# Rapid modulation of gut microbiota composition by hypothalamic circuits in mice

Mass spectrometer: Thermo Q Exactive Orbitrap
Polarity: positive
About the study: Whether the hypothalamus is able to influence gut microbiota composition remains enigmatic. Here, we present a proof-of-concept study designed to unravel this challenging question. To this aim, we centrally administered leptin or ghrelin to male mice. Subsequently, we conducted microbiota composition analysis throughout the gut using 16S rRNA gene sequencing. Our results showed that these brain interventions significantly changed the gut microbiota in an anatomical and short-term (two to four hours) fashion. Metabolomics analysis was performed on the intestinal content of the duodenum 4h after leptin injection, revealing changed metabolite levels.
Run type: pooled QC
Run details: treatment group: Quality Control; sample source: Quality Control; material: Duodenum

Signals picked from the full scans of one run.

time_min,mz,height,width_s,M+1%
28.38,406.294,4.9e4,83,-
28.38,503.501,3.6e4,247,-
28.38,196.108,3.0e4,199,-
28.38,211.108,2.9e4,138,-
28.43,60.081,3.3e5,19,8
28.43,83.081,2.7e5,10,-
28.43,297.119,2.6e4,32,-
28.43,138.103,2.4e4,51,-
28.48,95.064,4.8e4,19,-
28.48,188.092,2.9e4,26,-
28.54,130.159,7.2e5,42,-
28.54,114.072,7.4e4,13,-
28.54,758.568,6.3e4,93,-
28.54,158.154,3.1e4,167,-
28.54,538.519,3.1e4,90,-
28.54,183.897,2.8e4,35,-
28.54,183.076,2.6e4,45,-
28.54,154.086,2.6e4,158,-
28.59,84.057,1.0e6,157,-
28.59,60.045,7.9e5,26,-
28.59,108.068,6.1e5,22,-
28.59,94.053,5.5e5,58,-
28.59,76.039,4.7e5,32,-
28.59,67.042,4.5e5,77,-
28.59,79.990,4.3e5,51,-
28.59,83.081,3.8e5,13,6
28.59,60.081,3.6e5,45,-
28.59,130.050,2.6e5,93,-
28.59,110.020,2.0e5,183,-
28.59,108.058,1.3e5,990,-
28.59,186.930,1.2e5,109,-
28.59,232.912,1.1e5,154,-
28.59,280.263,6.4e4,112,-
28.59,220.977,3.7e4,170,-
28.59,142.061,3.6e4,174,-
28.59,331.284,3.3e4,183,-
28.59,137.107,3.3e4,48,-
28.59,191.962,2.7e4,54,-
28.59,171.113,2.6e4,38,-
28.64,101.079,1.8e5,312,-
28.64,164.092,3.1e4,70,-
28.64,226.101,3.1e4,19,-
28.64,198.087,3.0e4,205,-
28.64,195.113,2.7e4,54,-
28.64,111.988,2.5e4,19,-
28.64,129.104,2.4e4,64,-
28.69,84.044,1.2e5,22,-
28.69,83.069,7.1e4,38,-
28.69,786.599,4.0e4,106,-
28.69,210.124,3.4e4,131,-
28.69,330.279,3.1e4,29,-
28.69,89.079,2.8e4,26,-
28.75,83.040,3.2e5,22,-
28.75,184.933,2.0e5,164,-
28.75,81.025,5.3e4,100,-
28.75,61.048,3.2e4,29,-
28.75,353.268,2.5e4,67,-
28.75,136.112,2.5e4,61,-
28.75,162.058,2.5e4,48,-
28.80,61.040,4.6e5,19,-
28.80,152.118,2.8e4,51,-
28.85,66.034,2.3e5,16,-
28.85,83.051,7.7e4,32,-
28.91,83.080,3.4e5,13,-
28.91,83.071,5.1e4,48,-
28.91,304.263,2.6e4,103,-
28.96,74.096,8.6e5,26,-
28.96,84.044,1.2e5,158,-
28.96,211.144,2.5e4,26,-
29.01,83.058,9.4e5,48,-
29.01,107.967,7.9e5,64,-
29.01,72.081,7.2e5,32,-
29.01,60.045,6.6e5,19,-
29.01,130.159,6.2e5,29,-
29.01,61.040,5.4e5,29,-
29.01,94.053,5.0e5,61,-
29.01,79.990,4.0e5,51,-
29.01,74.060,3.3e5,97,-
29.01,81.042,1.4e5,87,-
29.01,225.959,1.2e5,141,-
29.01,369.351,7.4e4,77,37
29.01,114.063,6.8e4,22,-
29.01,85.061,6.7e4,128,-
29.01,198.907,6.5e4,93,-
29.01,348.289,4.4e4,13,-
29.01,392.315,4.0e4,77,-
29.01,396.310,3.9e4,39,-
29.01,284.294,3.1e4,48,-
29.01,337.273,3.0e4,93,-
29.01,169.080,2.8e4,103,-
29.01,112.039,2.7e4,54,-
29.01,368.315,2.6e4,32,-
29.01,114.099,2.6e4,55,-
29.07,105.042,1.5e6,19,-
29.07,85.067,1.2e5,141,-
29.07,196.910,6.4e4,135,-
29.07,113.034,4.8e4,93,-
29.07,782.567,4.2e4,42,-
29.07,575.502,2.9e4,26,-
29.17,82.048,8.2e5,32,-
29.23,72.081,7.3e5,23,-
29.23,123.092,2.8e4,29,-
29.23,85.077,2.6e4,35,-
29.28,83.081,2.7e5,13,-
29.28,194.092,2.4e4,39,-
29.33,84.058,8.4e5,29,-
29.33,108.068,5.8e5,23,-
29.33,81.064,5.2e4,64,-
29.33,352.296,2.9e4,39,-
29.33,368.316,2.7e4,32,-
29.33,164.092,2.7e4,132,-
29.33,538.519,2.5e4,61,-
29.33,246.889,2.4e4,38,-
29.39,102.091,1.0e6,39,6
29.39,74.096,9.0e5,42,-
29.39,60.045,8.1e5,71,-
29.39,88.076,5.3e5,109,-
29.39,67.042,3.5e5,145,-
29.39,130.050,2.7e5,36,-
29.39,256.263,7.4e4,96,-
29.39,154.061,5.0e4,99,-
29.39,167.056,4.2e4,93,-
29.39,388.305,3.4e4,84,-
29.39,214.119,3.1e4,116,-
29.39,759.571,2.9e4,112,-
29.39,227.175,2.7e4,16,-
29.39,224.128,2.5e4,26,-
29.44,96.064,4.5e5,32,-
29.44,297.242,2.5e4,35,-
29.50,105.042,1.2e6,26,-
29.50,82.048,7.3e5,13,-
29.50,62.060,3.0e5,58,-
29.50,66.034,2.1e5,45,-
29.50,350.305,2.5e4,61,-
29.71,72.081,7.3e5,42,-
29.71,130.159,7.0e5,32,-
29.71,108.068,5.7e5,29,-
29.71,114.071,5.5e4,13,-
29.71,137.051,2.5e4,26,-
29.71,169.133,2.4e4,84,-
29.77,105.042,1.1e6,42,-
29.77,114.062,6.7e4,58,-
29.82,79.990,3.7e5,23,-
29.82,60.081,3.3e5,39,-
29.82,66.034,1.8e5,61,-
29.88,114.071,5.5e4,19,-
30.03,137.046,7.0e5,39,-
30.03,88.076,4.8e5,19,-
30.03,79.990,4.0e5,26,-
30.03,60.081,3.4e5,23,-
30.03,62.060,3.0e5,113,-
30.03,83.081,2.0e5,45,-
30.03,82.053,7.8e4,52,-
30.19,72.081,6.9e5,16,-
30.19,105.110,2.6e4,103,-
30.19,384.347,2.4e4,68,-
30.25,116.071,1.5e6,29,-
30.25,76.039,4.2e5,23,-
30.25,114.062,7.0e4,68,-
30.25,123.092,2.6e4,55,-
30.36,105.042,1.0e6,16,-
30.36,60.081,3.3e5,16,-
30.57,84.081,1.5e6,19,-
30.57,72.081,7.4e5,39,-
30.57,108.068,6.5e5,55,-
30.57,94.053,4.8e5,39,-
30.57,76.039,3.9e5,19,-
30.57,83.081,1.7e5,19,-
30.57,95.064,5.5e4,126,-
30.63,137.046,6.7e5,16,-
30.63,88.076,5.0e5,32,-
30.63,96.064,3.9e5,29,-
30.63,301.205,2.6e4,78,-
30.68,74.060,2.2e5,49,-
30.68,213.123,2.4e4,116,-
30.74,114.070,6.0e4,65,-
30.79,83.040,1.6e5,32,-
30.79,81.026,5.4e4,45,-
30.84,137.046,6.4e5,16,-
30.84,76.039,3.7e5,19,-
30.95,83.080,1.7e5,45,-
30.95,250.178,2.5e4,188,-
31.11,66.034,1.8e5,61,-
31.11,81.065,4.6e4,39,-
31.11,123.100,3.3e4,103,-
31.17,105.042,8.7e5,23,-
31.17,68.045,2.5e4,81,-
31.27,84.081,1.5e6,48,-
31.27,74.096,8.6e5,103,-
31.27,137.046,6.9e5,71,-
31.27,88.076,5.2e5,52,-
31.27,94.053,4.3e5,42,-
31.27,96.064,4.2e5,26,-
31.27,79.990,4.1e5,74,-
31.27,76.039,4.0e5,29,-
31.27,74.060,2.0e5,13,-
31.27,81.042,1.1e5,87,-
31.27,114.062,6.0e4,58,-
31.33,61.040,2.6e5,42,-
31.43,72.081,7.7e5,36,-
31.43,108.068,6.0e5,42,-
31.49,146.980,1.0e6,428,-
31.49,96.064,4.1e5,23,-
31.49,60.045,3.2e5,13,-
31.49,114.071,5.4e4,114,-
31.60,105.042,6.9e5,16,-
31.76,72.081,7.5e5,23,-
31.76,125.939,2.5e4,49,-
31.81,74.096,8.3e5,33,-
31.81,60.045,3.2e5,26,-
31.87,96.064,3.9e5,33,-
31.87,114.070,5.7e4,59,-
31.92,84.081,1.4e6,23,-
31.92,108.068,5.9e5,29,-
31.92,76.039,3.5e5,36,-
31.97,81.025,4.9e4,49,-
32.14,142.061,2.6e4,84,-
32.30,84.044,1.0e5,62,-
32.36,108.068,6.0e5,42,-
32.36,79.990,4.0e5,36,-
32.36,60.081,3.1e5,13,-
32.36,82.053,6.7e4,52,-
32.36,210.124,2.7e4,194,-
32.41,60.045,3.7e5,46,-
32.41,95.064,5.3e4,36,-
32.46,84.081,1.4e6,42,-
32.46,137.046,6.1e5,33,-
32.46,96.064,4.0e5,20,-
32.46,61.040,2.6e5,55,-
32.46,83.080,1.8e5,33,-
32.52,72.081,8.0e5,49,-
32.52,62.060,2.2e5,23,-
32.63,146.980,1.3e6,49,-
32.63,105.042,9.9e5,42,-
32.63,88.076,5.2e5,55,-
32.63,94.053,4.2e5,20,-
32.63,96.064,4.2e5,16,-
32.63,83.081,1.6e5,20,-
32.63,84.044,9.1e4,16,-
32.68,60.081,3.4e5,16,-
32.73,83.040,1.7e5,20,-
